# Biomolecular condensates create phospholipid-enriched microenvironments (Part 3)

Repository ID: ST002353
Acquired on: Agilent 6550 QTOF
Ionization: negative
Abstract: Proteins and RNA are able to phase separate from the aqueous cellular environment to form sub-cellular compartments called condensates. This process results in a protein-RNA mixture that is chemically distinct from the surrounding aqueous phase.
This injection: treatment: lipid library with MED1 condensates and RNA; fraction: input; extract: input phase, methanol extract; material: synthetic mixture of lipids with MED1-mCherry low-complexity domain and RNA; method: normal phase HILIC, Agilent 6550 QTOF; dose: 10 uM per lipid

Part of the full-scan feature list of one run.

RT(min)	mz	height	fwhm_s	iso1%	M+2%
26.01	271.151	4.2e3	5	-	-
26.01	128.998	4.0e3	9	-	-
26.01	183.102	3.9e3	10	-	-
26.01	308.158	3.8e3	10	-	-
26.01	256.163	3.7e3	8	-	-
26.01	211.060	3.7e3	6	-	-
26.01	426.985	3.6e3	6	-	-
26.03	131.072	1.7e4	164	-	-
26.03	399.200	1.7e4	165	-	-
26.03	673.100	1.4e4	11	-	-
26.03	416.198	1.2e4	86	-	-
26.03	398.203	8.3e3	24	-	-
26.03	101.024	6.8e3	11	-	-
26.03	183.139	5.9e3	16	-	-
26.05	351.021	2.1e4	32	-	-
26.05	659.085	1.5e4	17	-	-
26.05	429.211	1.4e4	162	-	-
26.05	347.168	1.0e4	88	-	-
26.05	365.034	8.9e3	36	-	-
26.05	428.213	8.0e3	44	-	-
26.05	115.004	7.9e3	49	-	-
26.05	649.159	7.7e3	15	-	-
26.05	147.066	6.5e3	17	-	-
26.05	413.205	6.3e3	18	-	-
26.05	243.152	6.3e3	27	-	-
26.05	304.115	5.9e3	16	-	-
26.05	346.170	5.5e3	13	-	-
26.06	151.077	1.1e4	109	-	-
26.06	201.028	7.2e3	14	-	-
26.06	987.173	6.6e3	5	-	-
26.08	635.144	2.4e4	35	24	-
26.08	657.126	1.8e4	35	-	-
26.08	163.040	1.4e4	133	-	-
26.08	161.936	6.0e3	6	-	-
26.08	665.094	5.7e3	6	-	-
26.08	323.003	5.3e3	7	-	-
26.10	237.036	2.4e4	8	-	-
26.10	643.111	2.3e4	60	25	-
26.10	348.057	8.2e3	24	-	-
26.10	251.012	7.3e3	19	-	-
26.10	679.109	5.7e3	5	-	-
26.11	129.092	1.3e4	133	-	-
26.11	971.198	8.8e3	26	-	-
26.11	973.157	8.7e3	19	-	-
26.11	287.036	8.0e3	36	-	-
26.11	444.109	5.7e3	6	-	-
26.11	169.050	5.5e3	28	-	-
26.13	312.019	5.7e3	8	-	-
26.15	288.034	1.0e4	84	-	-
26.15	328.084	9.1e3	71	-	-
26.15	157.060	6.9e3	12	-	-
26.15	269.000	6.4e3	8	-	-
26.16	192.033	2.9e4	64	-	-
26.16	152.020	6.8e3	17	-	-
26.16	285.076	6.2e3	23	-	-
26.16	408.993	5.9e3	30	-	-
26.18	289.215	9.2e3	13	-	-
26.18	339.017	7.8e3	36	-	-
26.20	103.024	2.0e4	32	-	-
26.20	147.030	1.1e4	91	-	-
26.20	249.185	9.7e3	76	-	-
26.20	622.132	9.7e3	61	-	-
26.20	145.014	9.2e3	11	-	-
26.20	333.037	6.9e3	19	-	-
26.20	949.217	6.5e3	15	-	-
26.21	188.025	1.3e4	57	-	-
26.21	34.968	8.3e3	52	-	-
26.21	139.998	6.8e3	20	-	-
26.23	383.206	1.1e4	114	-	-
26.23	223.013	1.0e4	73	-	-
26.23	208.032	8.5e3	39	-	-
26.25	349.057	1.6e4	148	-	-
26.25	248.040	8.5e3	47	-	-
26.25	203.946	7.8e3	17	-	-
26.25	958.186	5.2e3	5	-	-
26.26	145.043	1.9e4	9	-	-
26.26	303.054	1.4e4	132	-	-
26.26	176.999	1.0e4	5	-	-
26.26	179.014	8.8e3	33	-	-
26.26	254.995	7.2e3	23	-	-
26.28	247.043	6.3e3	19	-	-
26.30	143.035	8.9e3	49	-	-
26.30	289.031	8.4e3	55	-	-
26.31	237.059	3.9e4	18	-	-
26.31	259.079	9.1e3	66	-	-
26.31	213.037	7.4e3	51	-	-
26.31	266.149	6.4e3	7	-	-
26.33	231.049	1.3e4	134	-	-
26.33	162.043	9.9e3	60	-	-
26.34	332.041	1.1e4	79	-	-
26.34	325.196	8.9e3	27	-	-
26.34	230.988	8.1e3	45	-	-
26.34	103.039	7.6e3	26	-	-
26.34	213.149	6.6e3	41	-	-
26.36	237.036	2.3e4	18	-	-
26.36	280.042	7.2e3	37	-	-
26.38	340.010	1.3e4	147	-	-
26.38	358.996	9.1e3	35	-	-
26.38	636.085	6.5e3	12	-	-
26.38	343.005	6.4e3	20	-	-
